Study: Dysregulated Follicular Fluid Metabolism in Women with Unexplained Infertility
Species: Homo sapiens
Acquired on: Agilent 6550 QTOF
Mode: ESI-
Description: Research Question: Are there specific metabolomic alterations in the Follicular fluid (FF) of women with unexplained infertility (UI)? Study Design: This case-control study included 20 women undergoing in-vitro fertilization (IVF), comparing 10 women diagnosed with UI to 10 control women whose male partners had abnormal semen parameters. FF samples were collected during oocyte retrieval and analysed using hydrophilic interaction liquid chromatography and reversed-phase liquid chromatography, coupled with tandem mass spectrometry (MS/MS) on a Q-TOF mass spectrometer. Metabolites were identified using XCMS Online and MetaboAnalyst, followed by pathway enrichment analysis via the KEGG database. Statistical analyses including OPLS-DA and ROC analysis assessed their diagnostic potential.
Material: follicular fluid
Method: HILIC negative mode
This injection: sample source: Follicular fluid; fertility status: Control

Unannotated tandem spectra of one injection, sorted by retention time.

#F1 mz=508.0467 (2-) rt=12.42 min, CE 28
106.0291;68,167.0171;47,248.0290;49,309.0270;90,345.9861;67,352.8173;73,355.0661;56,356.0705;61
359.7527;98,364.0526;105,393.0638;72,405.5247;70,419.5624;157,420.0056;91,420.0653;384,420.5702;291
428.0699;50,442.0282;55,459.0822;72,767.1570;47,768.1439;55,783.1348;68,796.0995;47,796.1473;83
797.1501;125,811.1446;112,812.1063;51,812.1422;75,839.9857;163,840.0750;269,840.1329;1000,841.0685;143
841.1396;821,842.0869;102,842.1437;242,843.1442;53

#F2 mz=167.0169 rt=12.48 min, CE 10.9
123.0281;57,124.0099;1000,125.0141;138,167.0175;966

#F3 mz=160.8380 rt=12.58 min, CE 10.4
160.8334;1000

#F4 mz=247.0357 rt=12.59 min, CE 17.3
113.0211;1000,134.0438;344,145.0482;573,154.9404;943,174.0554;396,185.0412;947,229.0017;177

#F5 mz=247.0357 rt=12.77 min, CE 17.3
119.0175;698,120.0802;776,124.0305;605,134.0515;528,155.9866;211,162.8313;735,163.0668;757,189.9879;338
190.0484;1000,205.0058;471,210.9368;316,228.8331;687,228.9174;321

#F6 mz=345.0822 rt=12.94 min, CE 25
100.0061;56,117.0131;50,118.0249;89,119.0151;1000,120.0142;155,160.9882;72,169.0080;34,169.0477;36
181.0468;80,182.0696;125,189.0417;132,207.0200;199,211.0320;80,211.0623;51,237.0099;75,245.0872;254
246.0918;118,252.9807;115,253.8760;50,258.9665;113,268.8737;53,291.1060;44,326.9723;110,345.0822;628

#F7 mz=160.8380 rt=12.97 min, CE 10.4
145.8923;51,160.8382;1000

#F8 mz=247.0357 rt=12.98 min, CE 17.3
111.0424;1000,130.9891;331,164.0660;327,175.0308;673,190.0151;552,210.9662;145,230.0465;240

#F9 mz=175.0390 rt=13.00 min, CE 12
100.9815;20,101.0027;160,116.9846;16,118.0293;52,118.9976;102,119.0132;290,120.0132;56,121.0088;88
130.9646;56,132.9885;84,133.0294;53,134.9561;64,134.9762;20,135.0372;54,136.9290;94,138.9292;133
143.0132;17,146.0313;28,156.9363;91,157.0235;48,158.9272;19,159.0238;41,159.8900;18,175.0371;1000

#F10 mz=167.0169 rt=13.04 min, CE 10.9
124.0118;946,125.0197;1000,126.9953;188,132.8663;59,134.8589;164,136.9291;162,148.8981;369,150.9444;143

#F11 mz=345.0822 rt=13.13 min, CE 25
100.9117;179,100.9956;329,101.0569;151,115.0364;204,118.0288;332,119.0119;558,124.0142;245,129.0519;382
130.0139;240,133.0178;164,170.0543;214,179.0333;119,184.0293;150,191.7852;193,196.0082;141,211.0574;75
219.0785;153,224.0306;251,233.0004;283,237.0335;127,238.0255;109,245.0876;259,246.0916;98,248.9731;94
253.0109;331,253.0320;391,257.1302;170,271.0104;106,287.0502;130,289.0832;176,291.0840;261,294.1014;318
302.0707;206,303.1089;273,311.1529;192,345.0781;1000

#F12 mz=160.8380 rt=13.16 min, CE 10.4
160.8369;1000

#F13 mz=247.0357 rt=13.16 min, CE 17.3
145.0273;480,160.8336;107,173.0231;414,175.0311;1000,192.9598;404,211.9690;622

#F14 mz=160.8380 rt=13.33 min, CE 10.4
118.0218;232,160.8379;1000

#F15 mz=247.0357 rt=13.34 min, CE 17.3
113.0211;973,119.0138;135,134.0316;312,154.9491;1000,155.9346;742,168.8667;567,175.0419;285,192.9246;369

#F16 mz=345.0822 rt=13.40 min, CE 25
118.0283;103,119.0126;1000,119.9615;143,120.0226;84,121.0218;223,124.0149;149,125.0796;42,131.8473;427
133.0696;68,148.9702;52,149.9962;145,167.0112;82,168.9986;160,211.0440;220,211.0674;68,217.0788;420
224.0134;221,225.0592;177,236.9953;114,237.0407;290,238.9450;59,245.0884;357,248.9678;183,253.0293;124
254.0368;100,255.0331;131,271.9341;107,273.0703;127,276.1021;96,276.9525;159,290.9277;231,291.0758;107
292.0509;121,303.0630;69,330.1218;170,345.0807;780

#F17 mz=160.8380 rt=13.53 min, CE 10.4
118.0245;90,119.0062;75,120.9312;51,160.8374;1000

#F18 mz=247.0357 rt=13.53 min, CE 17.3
118.9721;450,119.0159;140,125.8721;82,132.9896;304,154.9317;1000,166.8639;385,175.0396;527,210.9713;558
212.8569;351,213.9944;194,214.8938;220

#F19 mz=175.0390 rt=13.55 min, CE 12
101.0041;189,101.0241;47,117.0013;131,119.0138;369,120.0216;90,128.9843;46,132.9812;82,133.0254;28
138.9293;206,141.0007;38,143.0173;22,145.0200;243,150.9316;40,154.9424;132,155.9432;79,157.0182;78
159.8817;100,175.0361;1000

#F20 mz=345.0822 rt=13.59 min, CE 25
102.0278;75,107.0309;62,108.0428;154,118.0237;423,119.0135;1000,120.0130;344,121.0282;347,127.0480;40
132.9929;174,133.0294;121,134.0219;92,139.1036;83,143.0794;78,149.0595;168,154.9622;198,161.0058;170
162.0101;65,170.0781;146,177.0335;97,180.0316;42,181.0317;56,225.0606;281,237.0273;133,245.0638;67
245.0925;186,246.0966;293,246.9882;140,253.0322;472,254.0352;184,291.0948;259,293.1051;107,303.1929;53
309.1459;298

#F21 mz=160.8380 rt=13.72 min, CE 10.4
119.0159;176,145.8869;356,160.8380;1000

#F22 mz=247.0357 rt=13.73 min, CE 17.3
129.0160;178,162.9913;340,175.0258;609,176.0440;97,192.9573;1000,210.9533;330,213.9024;316

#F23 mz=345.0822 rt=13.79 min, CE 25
106.0253;53,108.0218;39,115.0479;107,119.0123;1000,120.0112;43,121.0011;44,134.0193;164,134.0474;68
145.0145;45,146.0228;191,162.0103;131,163.0179;67,169.0523;63,180.9812;125,181.0468;59,182.8516;80
187.1157;87,188.0174;75,210.1407;93,212.0550;67,225.0356;39,229.0658;58,237.0269;79,237.0434;123
239.0414;84,245.0856;78,246.0831;80,253.0318;620,261.0327;81,273.0549;70,284.0917;91,302.0668;76
304.1180;67,305.1123;83,312.0001;103,345.0802;591

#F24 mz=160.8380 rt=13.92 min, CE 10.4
117.0175;101,118.0207;134,145.8920;29,160.8367;1000

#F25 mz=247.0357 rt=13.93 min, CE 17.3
104.9883;685,119.0104;1000,140.9908;340,153.0165;624,173.0781;865,175.0354;964,207.7720;145,247.0340;552

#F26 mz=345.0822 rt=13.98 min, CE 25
107.0354;91,109.0185;37,111.0061;79,115.0475;58,118.0248;116,119.0106;1000,121.0279;79,123.0512;43
125.0718;52,127.0461;50,130.9615;17,134.0170;75,142.9591;49,181.0421;45,190.0368;37,201.0898;26
212.0524;37,214.0727;74,224.0237;53,237.0277;53,245.0846;116,246.0697;70,248.9677;87,252.9838;99
253.0293;264,257.9532;69,258.9433;33,262.2379;19,276.0784;40,282.9786;44,291.0924;105,301.1729;48
303.1044;99,304.9785;52,318.0754;68,345.0774;409

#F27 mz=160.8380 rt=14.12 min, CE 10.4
114.8832;79,117.0166;247,118.0247;397,160.8383;1000

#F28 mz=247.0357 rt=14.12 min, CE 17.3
100.0426;840,115.0026;1000,118.9873;541,129.0160;470,155.9427;319,162.0318;232,170.9727;481,174.0414;489
175.0287;530,227.7862;119

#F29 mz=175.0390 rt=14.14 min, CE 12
101.0022;311,102.9822;75,103.0113;23,119.0122;265,128.9962;60,129.0356;40,129.9908;47,132.9618;87
132.9861;111,133.0696;18,134.9738;9,136.9331;25,138.9246;17,143.0157;26,145.0273;28,155.9373;21
156.9433;65,175.0370;1000

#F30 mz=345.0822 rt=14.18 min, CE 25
101.0643;48,116.0581;174,117.0204;99,119.0135;1000,120.0020;239,120.0190;338,121.0203;95,133.9950;186
138.9985;119,145.0567;232,153.0576;68,169.0296;131,172.0365;127,183.0528;176,198.1100;136,204.9812;409
209.0487;200,210.0417;146,210.9814;120,211.0574;314,224.0242;148,227.0720;161,229.0386;52,230.8464;83
237.0336;219,244.0203;118,245.0558;98,245.0839;290,246.0811;193,253.0201;228,258.0777;176,268.0252;89
291.0105;91,291.0984;224,294.0776;94,327.0669;170

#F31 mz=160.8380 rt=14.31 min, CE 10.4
160.8384;1000

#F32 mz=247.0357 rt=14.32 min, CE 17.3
108.0175;950,111.0814;1000,111.0955;172,119.0028;416,155.0661;602,230.9131;588,247.0320;799

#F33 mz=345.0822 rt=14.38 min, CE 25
101.0654;58,107.0246;53,116.0792;84,118.0035;156,118.0245;152,119.0136;991,120.0194;209,121.0216;80
124.0071;51,127.8637;65,129.0082;97,138.0232;148,156.0041;138,160.0441;163,161.0005;68,195.9984;136
196.0764;76,206.9848;115,219.0791;113,223.0039;78,225.0376;50,236.0312;132,237.0220;150,245.0933;607
253.0367;74,254.0336;131,263.0487;154,270.9702;81,276.0724;71,291.0463;141,291.0717;100,292.0806;88
300.0851;110,304.1155;100,310.7642;138,345.0797;1000

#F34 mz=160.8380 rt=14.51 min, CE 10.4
118.0258;290,126.1909;26,160.8395;1000

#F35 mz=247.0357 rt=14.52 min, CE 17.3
129.0160;240,132.9933;393,157.0757;1000,161.0544;165,175.0344;846,177.0137;429,177.0307;317,195.0490;329
205.0156;110,212.7843;99,230.9290;597

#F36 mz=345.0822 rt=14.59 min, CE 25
107.0282;141,109.0340;150,115.0429;240,118.0283;90,118.9873;102,119.0143;697,120.0158;18,121.0107;100
127.0775;105,152.0674;44,153.0553;48,159.0635;102,168.0171;46,171.0729;145,197.0438;15,223.0446;130
225.0401;196,231.0296;79,236.9899;79,245.0936;168,245.8275;14,246.0870;30,247.8262;166,248.9506;104
253.0332;380,254.0340;30,270.9301;60,276.0782;48,291.1017;40,292.0985;28,303.1085;73,304.1217;59
312.1837;48,326.9789;49,343.0524;64,345.0842;1000

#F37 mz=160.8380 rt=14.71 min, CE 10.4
160.8034;179,160.8378;1000,161.0898;17

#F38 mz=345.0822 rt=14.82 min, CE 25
109.0658;38,110.0511;28,115.0472;132,117.0016;132,118.0270;130,119.0134;1000,119.9921;94,120.0112;45
121.0140;62,141.8745;42,145.0140;121,177.0307;99,184.8333;217,186.2353;36,209.0034;28,212.0951;36
214.0218;35,217.0891;65,225.0565;85,237.0409;287,238.0201;80,238.0899;24,244.0258;94,245.0695;43
245.0943;108,246.0917;156,248.9622;43,252.9668;125,253.0333;47,254.0312;68,274.8761;45,276.0785;49
291.0891;110,304.1129;92,317.0753;40,345.0861;298

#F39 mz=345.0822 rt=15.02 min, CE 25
101.0164;221,115.0475;219,118.0272;380,119.0105;836,121.0203;325,127.0361;307,134.0159;567,145.0446;163
154.0359;99,168.1029;184,172.0764;327,174.0540;108,211.0592;241,215.0418;186,217.0905;61,220.8408;75
225.0034;158,225.0405;377,238.0363;167,242.0882;111,245.0862;936,246.0973;273,252.0276;168,253.0160;558
253.0374;278,254.0368;670,254.0701;56,256.9309;313,274.0916;127,284.1434;266,285.0304;117,291.0372;79
293.0734;266,303.1146;149,309.7951;78,345.0785;1000

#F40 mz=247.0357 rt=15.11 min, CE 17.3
154.9274;322,175.0376;623,177.0043;1000,189.8324;301,202.9817;96,220.9349;490
